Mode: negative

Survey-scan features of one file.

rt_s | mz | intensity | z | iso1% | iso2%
37 | 418.774 | 1.6e1 | - | - | -
37 | 174.886 | 1.2e1 | - | - | -
39 | 145.894 | 2.2e1 | - | - | -
44 | 244.848 | 2.6e1 | - | - | -
57 | 259.891 | 2.3e1 | - | - | -
60 | 618.964 | 2.5e1 | - | - | -
61 | 142.893 | 1.7e1 | - | - | -
63 | 493.947 | 1.6e1 | - | - | -
64 | 494.812 | 2.7e1 | - | - | -
65 | 520.735 | 2.4e1 | - | - | -
65 | 310.772 | 2.2e1 | - | - | -
65 | 112.984 | 1.8e1 | - | - | -
66 | 238.863 | 2.4e1 | - | - | -
66 | 300.776 | 2.3e1 | - | - | -
66 | 241.856 | 1.4e1 | - | - | -
67 | 468.772 | 2.7e1 | - | - | -
67 | 474.692 | 2.3e1 | - | - | -
67 | 538.699 | 2.1e1 | - | - | -
68 | 340.857 | 2.0e1 | - | - | -
68 | 481.711 | 1.7e1 | - | - | -
69 | 145.890 | 1.8e1 | - | - | -
70 | 148.896 | 2.0e1 | - | - | -
70 | 510.611 | 1.7e1 | - | - | -
71 | 461.768 | 2.4e1 | - | - | -
71 | 140.895 | 2.3e1 | - | - | -
71 | 438.671 | 2.2e1 | - | - | -
71 | 450.661 | 2.1e1 | - | - | -
72 | 361.706 | 2.1e1 | - | - | -
72 | 444.749 | 1.6e1 | - | - | -
73 | 449.774 | 1.9e1 | - | - | -
74 | 359.705 | 1.9e1 | - | - | -
74 | 218.820 | 1.4e1 | - | - | -
76 | 392.820 | 2.4e1 | - | - | -
76 | 448.668 | 2.3e1 | - | - | -
76 | 634.638 | 1.4e1 | - | - | -
78 | 309.775 | 2.1e1 | - | - | -
79 | 296.777 | 2.3e1 | - | - | -
79 | 563.911 | 2.2e1 | - | - | -
79 | 220.820 | 1.8e1 | - | - | -
80 | 243.856 | 1.4e1 | - | - | -
81 | 137.004 | 2.8e1 | - | - | -
81 | 298.781 | 2.6e1 | - | - | -
81 | 163.882 | 1.9e1 | - | - | -
82 | 508.609 | 2.3e1 | - | - | -
82 | 530.708 | 1.8e1 | - | - | -
84 | 402.921 | 2.0e1 | - | - | -
84 | 391.813 | 2.0e1 | - | - | -
84 | 102.929 | 1.1e1 | - | - | -
85 | 362.711 | 2.8e1 | - | - | -
85 | 190.880 | 2.3e1 | - | - | -
85 | 148.897 | 2.1e1 | - | - | -
85 | 318.896 | 1.9e1 | - | - | -
85 | 612.636 | 1.7e1 | - | - | -
85 | 401.711 | 1.1e1 | - | - | -
87 | 429.790 | 2.2e1 | - | - | -
89 | 247.931 | 2.3e1 | - | - | -
89 | 422.007 | 2.2e1 | - | - | -
90 | 242.851 | 2.3e1 | - | - | -
90 | 394.808 | 1.7e1 | - | - | -
93 | 142.891 | 1.5e1 | - | - | -
95 | 533.715 | 2.6e1 | - | - | -
95 | 143.892 | 2.2e1 | - | - | -
95 | 296.781 | 2.0e1 | - | - | -
96 | 482.696 | 1.9e1 | - | - | -
97 | 243.850 | 2.5e1 | - | - | -
98 | 445.665 | 2.0e1 | - | - | -
98 | 549.670 | 1.8e1 | - | - | -
98 | 406.791 | 1.6e1 | - | - | -
99 | 190.880 | 2.1e1 | - | - | -
102 | 148.897 | 2.2e1 | - | - | -
102 | 184.884 | 1.3e1 | - | - | -
103 | 312.782 | 1.6e1 | - | - | -
104 | 142.890 | 1.5e1 | - | - | -
104 | 237.870 | 1.2e1 | - | - | -
105 | 494.730 | 1.6e1 | - | - | -
105 | 166.886 | 1.2e1 | - | - | -
107 | 102.931 | 1.5e1 | - | - | -
107 | 513.603 | 1.3e1 | - | - | -
108 | 588.628 | 1.6e1 | - | - | -
108 | 174.887 | 9.1e0 | - | - | -
109 | 438.666 | 2.2e1 | - | - | -
109 | 449.653 | 2.1e1 | - | - | -
109 | 457.778 | 1.1e1 | - | - | -
111 | 246.851 | 2.6e1 | - | - | -
111 | 145.895 | 1.9e1 | - | - | -
111 | 376.708 | 1.3e1 | - | - | -
112 | 484.727 | 1.4e1 | - | - | -
113 | 244.856 | 2.3e1 | - | - | -
113 | 442.663 | 2.1e1 | - | - | -
114 | 361.710 | 2.7e1 | - | - | -
114 | 531.707 | 1.5e1 | - | - | -
115 | 505.602 | 1.4e1 | - | - | -
116 | 144.891 | 2.6e1 | - | - | -
117 | 447.660 | 1.7e1 | - | - | -
117 | 188.879 | 1.7e1 | - | - | -
117 | 204.883 | 9.3e0 | - | - | -
118 | 288.772 | 7.1e0 | - | - | -
120 | 380.709 | 1.3e1 | - | - | -
121 | 163.883 | 2.0e1 | - | - | -
121 | 359.718 | 1.7e1 | - | - | -
121 | 184.880 | 1.4e1 | - | - | -
121 | 237.866 | 1.2e1 | - | - | -
122 | 243.854 | 1.9e1 | - | - | -
122 | 446.666 | 1.8e1 | - | - | -
122 | 217.827 | 1.8e1 | - | - | -
122 | 214.823 | 1.5e1 | - | - | -
123 | 222.828 | 2.4e1 | - | - | -
124 | 187.878 | 1.2e1 | - | - | -
127 | 376.709 | 1.2e1 | - | - | -
127 | 184.886 | 1.0e1 | - | - | -
128 | 238.857 | 1.8e1 | - | - | -
128 | 436.674 | 1.7e1 | - | - | -
128 | 400.694 | 1.6e1 | - | - | -
129 | 189.883 | 1.5e1 | - | - | -
129 | 431.670 | 1.4e1 | - | - | -
130 | 429.788 | 1.7e1 | - | - | -
131 | 672.553 | 1.4e1 | - | - | -
131 | 574.689 | 1.3e1 | - | - | -
132 | 534.688 | 2.1e1 | - | - | -
132 | 505.615 | 1.5e1 | - | - | -
132 | 219.825 | 1.4e1 | - | - | -
132 | 317.761 | 1.3e1 | - | - | -
133 | 190.880 | 2.6e1 | - | - | -
133 | 216.823 | 2.0e1 | - | - | -
133 | 455.670 | 1.6e1 | - | - | -
134 | 270.859 | 2.3e1 | - | - | -
134 | 102.930 | 2.0e1 | - | - | -
135 | 218.823 | 2.1e1 | - | - | -
135 | 145.896 | 1.9e1 | - | - | -
135 | 646.627 | 1.7e1 | - | - | -
136 | 509.605 | 2.3e1 | - | - | -
136 | 238.860 | 2.1e1 | - | - | -
136 | 101.963 | 1.1e1 | - | - | -
136 | 538.692 | 1.0e1 | - | - | -
136 | 652.614 | 9.2e0 | - | - | -
137 | 222.818 | 1.7e1 | - | - | -
138 | 142.896 | 1.3e1 | - | - | -
139 | 508.598 | 2.1e1 | - | - | -
139 | 394.825 | 1.5e1 | - | - | -
139 | 440.717 | 7.3e0 | - | - | -
140 | 429.798 | 2.0e1 | - | - | -
140 | 439.662 | 1.8e1 | - | - | -
140 | 430.649 | 9.1e0 | - | - | -
141 | 240.862 | 2.7e1 | - | - | -
141 | 309.778 | 1.9e1 | - | - | -
141 | 236.863 | 1.9e1 | - | - | -
141 | 401.800 | 1.4e1 | - | - | -
141 | 204.881 | 1.1e1 | - | - | -
142 | 166.885 | 2.1e1 | - | - | -
142 | 163.886 | 1.9e1 | - | - | -
142 | 297.786 | 1.6e1 | - | - | -
142 | 274.787 | 1.6e1 | - | - | -
144 | 361.718 | 2.6e1 | - | - | -
144 | 494.719 | 2.3e1 | - | - | -
144 | 340.849 | 2.0e1 | - | - | -
145 | 187.882 | 1.6e1 | - | - | -
145 | 643.606 | 1.5e1 | - | - | -
146 | 247.933 | 2.2e1 | - | - | -
146 | 406.703 | 1.8e1 | - | - | -
146 | 540.717 | 1.6e1 | - | - | -
146 | 570.721 | 1.0e1 | - | - | -
147 | 632.552 | 1.4e1 | - | - | -
148 | 214.825 | 2.1e1 | - | - | -
148 | 392.812 | 1.9e1 | - | - | -
148 | 450.749 | 1.6e1 | - | - | -
148 | 717.522 | 1.3e1 | - | - | -
148 | 420.667 | 9.1e0 | - | - | -
149 | 218.818 | 2.2e1 | - | - | -
149 | 144.889 | 2.1e1 | - | - | -
149 | 148.897 | 1.8e1 | - | - | -
149 | 192.884 | 1.3e1 | - | - | -
150 | 451.656 | 2.3e1 | - | - | -
150 | 222.820 | 1.8e1 | - | - | -
150 | 515.592 | 1.4e1 | - | - | -
151 | 217.820 | 1.5e1 | - | - | -
151 | 410.772 | 1.5e1 | - | - | -
152 | 296.787 | 2.6e1 | - | - | -
152 | 476.672 | 1.4e1 | - | - | -
153 | 507.608 | 2.5e1 | - | - | -
154 | 187.877 | 1.4e1 | - | - | -
154 | 186.882 | 8.1e0 | - | - | -
155 | 240.863 | 2.6e1 | - | - | -
155 | 441.673 | 2.2e1 | - | - | -
155 | 142.890 | 1.7e1 | - | - | -
156 | 444.674 | 2.7e1 | - | - | -
156 | 418.767 | 2.0e1 | - | - | -
156 | 317.761 | 1.4e1 | - | - | -
156 | 257.821 | 1.0e1 | - | - | -
156 | 308.874 | 9.1e0 | - | - | -
157 | 244.845 | 2.2e1 | - | - | -
157 | 163.880 | 1.8e1 | - | - | -
157 | 400.707 | 9.3e0 | - | - | -
158 | 219.820 | 1.5e1 | - | - | -
159 | 187.883 | 1.9e1 | - | - | -
160 | 145.894 | 2.5e1 | - | - | -
160 | 438.670 | 1.6e1 | - | - | -
161 | 454.672 | 2.0e1 | - | - | -
161 | 436.668 | 1.8e1 | - | - | -
161 | 503.712 | 1.5e1 | - | - | -
161 | 406.686 | 1.1e1 | - | - | -
162 | 246.846 | 2.0e1 | - | - | -
162 | 644.606 | 1.9e1 | - | - | -
162 | 446.658 | 1.7e1 | - | - | -
163 | 146.931 | 1.6e1 | - | - | -
164 | 449.669 | 2.6e1 | - | - | -
164 | 393.823 | 1.3e1 | - | - | -
164 | 785.494 | 1.2e1 | - | - | -
164 | 270.784 | 1.2e1 | - | - | -
165 | 202.885 | 2.2e1 | - | - | -
165 | 256.829 | 1.7e1 | - | - | -
165 | 218.821 | 1.6e1 | - | - | -
167 | 632.594 | 1.4e1 | - | - | -
168 | 392.809 | 2.2e1 | - | - | -
168 | 369.715 | 1.5e1 | - | - | -
168 | 481.663 | 1.0e1 | - | - | -
169 | 142.893 | 1.8e1 | - | - | -
170 | 429.783 | 2.6e1 | - | - | -
170 | 342.845 | 2.1e1 | - | - | -
170 | 192.887 | 1.6e1 | - | - | -
170 | 324.742 | 1.1e1 | - | - | -
170 | 490.769 | 1.0e1 | - | - | -
171 | 148.895 | 2.1e1 | - | - | -
171 | 184.882 | 1.6e1 | - | - | -
171 | 116.923 | 1.3e1 | - | - | -
172 | 340.846 | 2.4e1 | - | - | -
172 | 190.881 | 2.4e1 | - | - | -
172 | 272.779 | 1.6e1 | - | - | -
172 | 380.700 | 1.2e1 | - | - | -
173 | 445.661 | 2.5e1 | - | - | -
173 | 244.851 | 2.3e1 | - | - | -
173 | 187.883 | 1.8e1 | - | - | -
173 | 442.664 | 1.7e1 | - | - | -
173 | 505.580 | 1.1e1 | - | - | -
174 | 451.655 | 2.2e1 | - | - | -
174 | 188.877 | 1.8e1 | - | - | -
175 | 438.660 | 2.0e1 | - | - | -
176 | 394.813 | 1.9e1 | - | - | -
176 | 180.853 | 1.5e1 | - | - | -
178 | 444.677 | 2.8e1 | - | - | -
178 | 309.777 | 2.7e1 | - | - | -
178 | 366.715 | 2.7e1 | - | - | -
178 | 533.703 | 2.2e1 | - | - | -
178 | 450.664 | 2.0e1 | - | - | -
178 | 453.663 | 1.8e1 | - | - | -
178 | 393.812 | 1.6e1 | - | - | -
178 | 234.862 | 1.3e1 | - | - | -
179 | 439.672 | 1.7e1 | - | - | -
179 | 407.701 | 1.1e1 | - | - | -
180 | 396.822 | 2.0e1 | - | - | -
180 | 222.820 | 1.8e1 | - | - | -
180 | 667.538 | 1.3e1 | - | - | -
180 | 391.804 | 1.2e1 | - | - | -
181 | 247.932 | 2.0e1 | - | - | -
181 | 514.608 | 1.9e1 | - | - | -
181 | 635.572 | 1.5e1 | - | - | -
181 | 174.890 | 1.2e1 | - | - | -
182 | 364.708 | 2.6e1 | - | - | -
182 | 166.887 | 1.2e1 | - | - | -
182 | 684.565 | 1.1e1 | - | - | -
182 | 101.964 | 1.0e1 | - | - | -
183 | 190.885 | 2.1e1 | - | - | -
183 | 402.706 | 1.8e1 | - | - | -
184 | 140.895 | 2.7e1 | - | - | -
184 | 510.614 | 2.4e1 | - | - | -
184 | 357.713 | 2.1e1 | - | - | -
185 | 324.753 | 2.0e1 | - | - | -
185 | 188.879 | 1.9e1 | - | - | -
185 | 393.819 | 1.4e1 | - | - | -
186 | 309.771 | 2.1e1 | - | - | -
186 | 342.842 | 1.9e1 | - | - | -
186 | 455.692 | 1.7e1 | - | - | -
186 | 260.819 | 1.4e1 | - | - | -
187 | 102.931 | 2.5e1 | - | - | -
187 | 247.928 | 1.9e1 | - | - | -
187 | 410.737 | 1.2e1 | - | - | -
188 | 237.864 | 1.3e1 | - | - | -
188 | 387.787 | 1.2e1 | - | - | -
189 | 451.654 | 2.0e1 | - | - | -
189 | 259.822 | 1.1e1 | - | - | -
190 | 340.851 | 2.0e1 | - | - | -
190 | 256.830 | 1.8e1 | - | - | -
191 | 216.822 | 1.5e1 | - | - | -
191 | 187.884 | 1.3e1 | - | - | -
191 | 115.915 | 8.0e0 | - | - | -
192 | 504.602 | 1.7e1 | - | - | -
192 | 529.703 | 1.6e1 | - | - | -
192 | 378.695 | 1.5e1 | - | - | -
192 | 456.657 | 1.2e1 | - | - | -
192 | 562.697 | 1.1e1 | - | - | -
192 | 234.871 | 1.0e1 | - | - | -
193 | 480.674 | 2.1e1 | - | - | -
193 | 512.602 | 1.2e1 | - | - | -
193 | 116.924 | 9.7e0 | - | - | -
194 | 142.891 | 2.0e1 | - | - | -
194 | 217.825 | 2.0e1 | - | - | -
194 | 535.692 | 1.5e1 | - | - | -
194 | 534.662 | 1.1e1 | - | - | -
194 | 599.574 | 8.8e0 | - | - | -
195 | 490.757 | 2.1e1 | - | - | -
195 | 309.763 | 2.0e1 | - | - | -
195 | 214.822 | 2.0e1 | - | - | -
195 | 219.821 | 1.8e1 | - | - | -
196 | 166.884 | 1.5e1 | - | - | -
197 | 362.709 | 2.6e1 | - | - | -
197 | 368.725 | 1.9e1 | - | - | -
197 | 438.664 | 1.5e1 | - | - | -
197 | 192.883 | 1.2e1 | - | - | -
198 | 102.935 | 1.9e1 | - | - | -
199 | 184.886 | 1.1e1 | - | - | -
200 | 238.862 | 2.0e1 | - | - | -
202 | 244.852 | 2.7e1 | - | - | -
202 | 238.856 | 2.0e1 | - | - | -
202 | 145.892 | 1.8e1 | - | - | -
203 | 184.882 | 1.6e1 | - | - | -
203 | 174.892 | 1.0e1 | - | - | -
204 | 142.891 | 2.7e1 | - | - | -
204 | 190.883 | 2.7e1 | - | - | -
205 | 202.888 | 2.1e1 | - | - | -
205 | 368.719 | 1.8e1 | - | - | -
205 | 187.879 | 1.4e1 | - | - | -
206 | 166.886 | 2.1e1 | - | - | -
206 | 148.897 | 2.0e1 | - | - | -
207 | 340.854 | 2.4e1 | - | - | -
208 | 244.853 | 2.1e1 | - | - | -
208 | 247.932 | 2.1e1 | - | - | -
209 | 220.824 | 2.7e1 | - | - | -
210 | 222.824 | 2.8e1 | - | - | -
210 | 296.782 | 2.3e1 | - | - | -
210 | 234.860 | 1.6e1 | - | - | -
210 | 732.491 | 1.0e1 | - | - | -
211 | 140.894 | 2.6e1 | - | - | -
211 | 340.844 | 1.9e1 | - | - | -
213 | 270.856 | 2.6e1 | - | - | -
213 | 148.900 | 1.7e1 | - | - | -
213 | 496.719 | 1.5e1 | - | - | -
215 | 533.711 | 1.6e1 | - | - | -
216 | 445.675 | 2.5e1 | - | - | -
216 | 237.867 | 1.5e1 | - | - | -
216 | 455.654 | 1.1e1 | - | - | -
217 | 247.928 | 1.7e1 | - | - | -
218 | 361.710 | 2.3e1 | - | - | -
218 | 632.601 | 2.0e1 | - | - | -
218 | 214.824 | 1.5e1 | - | - | -
219 | 144.894 | 2.8e1 | - | - | -
219 | 309.774 | 2.1e1 | - | - | -
219 | 218.823 | 1.9e1 | - | - | -
220 | 256.825 | 2.1e1 | - | - | -
220 | 508.612 | 2.1e1 | - | - | -
220 | 217.823 | 1.9e1 | - | - | -
220 | 357.712 | 1.5e1 | - | - | -
221 | 446.733 | 1.3e1 | - | - | -
223 | 392.810 | 1.6e1 | - | - | -
223 | 192.882 | 1.3e1 | - | - | -
223 | 580.577 | 1.3e1 | - | - | -
223 | 174.890 | 1.3e1 | - | - | -
224 | 488.692 | 1.5e1 | - | - | -
225 | 144.889 | 2.6e1 | - | - | -
225 | 309.779 | 2.6e1 | - | - | -
225 | 220.826 | 2.3e1 | - | - | -
225 | 358.713 | 2.2e1 | - | - | -
225 | 529.688 | 2.0e1 | - | - | -
226 | 270.857 | 2.5e1 | - | - | -
226 | 298.781 | 2.1e1 | - | - | -
226 | 188.880 | 1.8e1 | - | - | -
226 | 184.882 | 1.5e1 | - | - | -
228 | 187.884 | 1.4e1 | - | - | -
228 | 214.819 | 1.1e1 | - | - | -
229 | 190.881 | 2.4e1 | - | - | -
229 | 145.894 | 2.4e1 | - | - | -
229 | 296.789 | 2.0e1 | - | - | -
229 | 247.931 | 1.9e1 | - | - | -
229 | 216.820 | 1.7e1 | - | - | -
230 | 202.887 | 2.0e1 | - | - | -
230 | 533.697 | 1.4e1 | - | - | -
230 | 511.615 | 1.3e1 | - | - | -
231 | 163.888 | 1.4e1 | - | - | -
233 | 166.884 | 1.8e1 | - | - | -
233 | 146.930 | 1.7e1 | - | - | -
233 | 447.658 | 1.2e1 | - | - | -
234 | 246.852 | 2.4e1 | - | - | -
235 | 492.722 | 2.7e1 | - | - | -
236 | 592.636 | 1.1e1 | - | - | -
237 | 244.845 | 2.3e1 | - | - | -
238 | 238.861 | 2.0e1 | - | - | -
238 | 401.806 | 1.4e1 | - | - | -
239 | 145.891 | 1.7e1 | - | - | -
239 | 148.900 | 1.5e1 | - | - | -
239 | 394.814 | 1.4e1 | - | - | -
240 | 496.713 | 2.1e1 | - | - | -
241 | 142.890 | 2.3e1 | - | - | -
241 | 322.743 | 1.9e1 | - | - | -
241 | 412.737 | 1.4e1 | - | - | -
241 | 514.588 | 1.4e1 | - | - | -
242 | 296.787 | 2.2e1 | - | - | -
242 | 401.790 | 1.9e1 | - | - | -
242 | 638.582 | 1.1e1 | - | - | -
242 | 635.568 | 8.3e0 | - | - | -
243 | 531.702 | 2.3e1 | - | - | -
243 | 508.623 | 2.0e1 | - | - | -
243 | 454.659 | 1.5e1 | - | - | -
